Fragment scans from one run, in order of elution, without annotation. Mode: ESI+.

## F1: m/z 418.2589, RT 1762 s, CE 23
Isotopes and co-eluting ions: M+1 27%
{52.3874, 82}
{53.1707, 91}
{64.4407, 83}
{65.4737, 85}
{69.3795, 100}
{95.6069, 82}
{120.2601, 88}
{133.7089, 76}
{168.6604, 91}
{183.3646, 86}
{223.2184, 95}

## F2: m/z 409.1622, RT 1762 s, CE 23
{119.9285, 25}
{174.0990, 26}
{224.8130, 22}
{226.8620, 28}
{274.8481, 23}
{409.1622, 100}

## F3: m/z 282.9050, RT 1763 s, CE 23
{64.9649, 86}
{94.0082, 100}
{101.0121, 84}
{110.9093, 85}
{144.1582, 79}
{182.8442, 86}
{214.9090, 86}

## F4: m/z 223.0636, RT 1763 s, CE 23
{51.1695, 15}
{56.3466, 16}
{68.6956, 15}
{85.4082, 18}
{120.3594, 16}
{138.6171, 17}
{154.8812, 14}
{178.0956, 15}
{223.0636, 100}

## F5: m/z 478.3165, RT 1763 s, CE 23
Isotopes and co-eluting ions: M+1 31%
{87.9075, 98}
{93.9480, 85}
{93.9766, 100}
{130.9348, 81}
{225.2061, 90}
{304.9435, 93}

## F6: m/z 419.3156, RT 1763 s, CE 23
{135.8781, 91}
{167.8539, 85}
{168.1231, 85}
{242.9534, 88}
{262.1377, 87}
{333.9663, 100}

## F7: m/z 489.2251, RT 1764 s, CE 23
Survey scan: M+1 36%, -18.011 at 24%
{55.9876, 8}
{82.9521, 8}
{400.9850, 8}
{403.3936, 8}
{420.1778, 8}
{476.1089, 7}
{489.2252, 100}

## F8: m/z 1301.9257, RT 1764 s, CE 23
{170.0771, 87}
{202.0661, 99}
{412.3210, 92}
{467.6904, 83}
{628.7885, 100}

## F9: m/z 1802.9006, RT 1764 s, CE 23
{179.5641, 84}
{210.5358, 77}
{255.6463, 84}
{917.4869, 91}
{1701.9392, 100}

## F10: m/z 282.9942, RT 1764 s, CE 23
{120.1593, 97}
{135.1138, 94}
{151.9739, 89}
{224.2014, 85}
{232.0202, 100}

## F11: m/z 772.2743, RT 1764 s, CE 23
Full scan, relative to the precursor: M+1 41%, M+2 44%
{80.9477, 76}
{91.1281, 55}
{149.0468, 61}
{202.0658, 100}
{231.8167, 50}
{281.1568, 55}
{295.1048, 58}
{620.5047, 62}
{673.5712, 52}
{730.7591, 52}

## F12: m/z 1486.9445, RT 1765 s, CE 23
{414.7777, 91}
{427.3739, 76}
{583.4374, 78}
{676.2090, 100}
{702.5260, 84}
{1129.2001, 82}
{1252.1747, 82}

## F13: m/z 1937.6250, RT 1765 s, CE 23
{154.1903, 66}
{155.2052, 76}
{289.1078, 81}
{779.2729, 87}
{1098.4767, 100}
{1537.0618, 97}

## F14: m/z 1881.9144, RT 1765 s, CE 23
{190.7415, 69}
{192.3618, 84}
{198.4311, 73}
{217.8958, 77}
{284.2761, 83}
{395.1375, 72}
{409.9410, 82}
{498.7854, 79}
{532.1435, 79}
{533.2879, 88}
{747.2289, 80}
{799.9376, 89}
{1243.9083, 100}
{1504.8970, 92}
{1573.9614, 88}

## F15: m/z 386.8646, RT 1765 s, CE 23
{50.0115, 89}
{51.0045, 84}
{53.0118, 76}
{80.0906, 90}
{82.1142, 99}
{204.8600, 85}
{224.9400, 79}
{242.7843, 84}
{280.2685, 96}
{355.0707, 100}

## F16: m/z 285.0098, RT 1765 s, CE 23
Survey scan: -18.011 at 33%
{102.9773, 96}
{135.8607, 100}
{215.7527, 98}

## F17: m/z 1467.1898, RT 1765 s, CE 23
{169.9196, 54}
{202.0886, 100}
{230.8644, 70}
{282.9354, 61}
{367.7626, 62}
{400.3835, 57}
{402.0736, 64}
{636.1741, 63}

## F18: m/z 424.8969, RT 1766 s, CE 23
{87.8611, 98}
{294.0634, 100}
{312.1161, 96}

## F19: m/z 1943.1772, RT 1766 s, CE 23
{174.1678, 71}
{220.8057, 83}
{246.9194, 87}
{344.8886, 85}
{561.8060, 92}
{591.0287, 86}
{611.1218, 77}
{624.6897, 100}
{1022.3123, 87}

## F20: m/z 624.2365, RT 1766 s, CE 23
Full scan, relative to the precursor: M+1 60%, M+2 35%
{73.9706, 88}
{83.8672, 86}
{88.9782, 99}
{134.8540, 74}
{190.7799, 93}
{221.0842, 100}
{276.9876, 97}
{330.3822, 90}
{452.0671, 81}
{519.8846, 95}
{542.2294, 87}

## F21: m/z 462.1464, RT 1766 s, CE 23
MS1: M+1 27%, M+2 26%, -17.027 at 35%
{53.9655, 83}
{67.9798, 100}
{95.1162, 94}
{214.8273, 89}
{275.1223, 79}
{337.3634, 89}
{357.3693, 97}

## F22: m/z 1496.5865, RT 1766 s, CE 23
{273.8540, 96}
{1027.8015, 90}
{1311.4430, 91}
{1374.4434, 100}

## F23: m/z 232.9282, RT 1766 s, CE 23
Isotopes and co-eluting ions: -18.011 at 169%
{65.9551, 70}
{88.9783, 100}
{89.9894, 76}
{106.0677, 80}

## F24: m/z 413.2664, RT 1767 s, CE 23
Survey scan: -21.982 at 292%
{143.0926, 19}
{192.0455, 18}
{277.9069, 20}
{413.2665, 100}

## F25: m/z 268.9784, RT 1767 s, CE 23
{50.4743, 89}
{54.2583, 77}
{54.5209, 87}
{57.2806, 80}
{60.6812, 82}
{63.1137, 84}
{81.9891, 87}
{88.5581, 90}
{92.8061, 94}
{106.6316, 85}
{177.5348, 81}
{248.0765, 100}
{251.3102, 99}

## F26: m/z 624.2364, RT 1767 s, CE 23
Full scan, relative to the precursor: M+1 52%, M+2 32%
{129.8804, 70}
{330.9919, 100}
{340.0910, 77}
{609.1930, 89}

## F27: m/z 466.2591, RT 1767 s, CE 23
{78.8824, 80}
{148.8543, 81}
{170.7905, 100}
{394.7825, 91}
{411.8999, 90}

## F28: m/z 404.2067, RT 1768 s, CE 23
{59.0624, 93}
{72.0495, 98}
{96.0352, 88}
{260.0049, 100}
{374.8769, 93}

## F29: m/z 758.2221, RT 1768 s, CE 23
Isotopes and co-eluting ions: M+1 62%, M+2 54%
{107.9671, 8}
{149.0449, 9}
{167.0557, 11}
{207.1463, 4}
{221.0844, 16}
{225.0433, 12}
{239.0949, 23}
{259.7443, 6}
{281.0513, 40}
{299.0620, 100}
{336.1046, 5}
{341.0188, 13}
{344.2321, 6}
{355.0703, 37}
{359.0283, 33}
{415.0359, 40}
{422.4280, 5}
{429.0885, 61}
{429.1234, 5}
{503.1072, 52}
{668.4160, 4}

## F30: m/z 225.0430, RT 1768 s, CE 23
{66.9913, 39}
{68.0596, 49}
{97.9373, 47}
{225.0432, 100}

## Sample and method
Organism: Homo sapiens
Mass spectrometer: Thermo Orbitrap Exploris 240
Time: 72 hours post infection
Strain: HFF-hTERT fibroblasts
Material: cultured fibroblast cells
Treatment: HCMV infection (TB40/E-GFP)
This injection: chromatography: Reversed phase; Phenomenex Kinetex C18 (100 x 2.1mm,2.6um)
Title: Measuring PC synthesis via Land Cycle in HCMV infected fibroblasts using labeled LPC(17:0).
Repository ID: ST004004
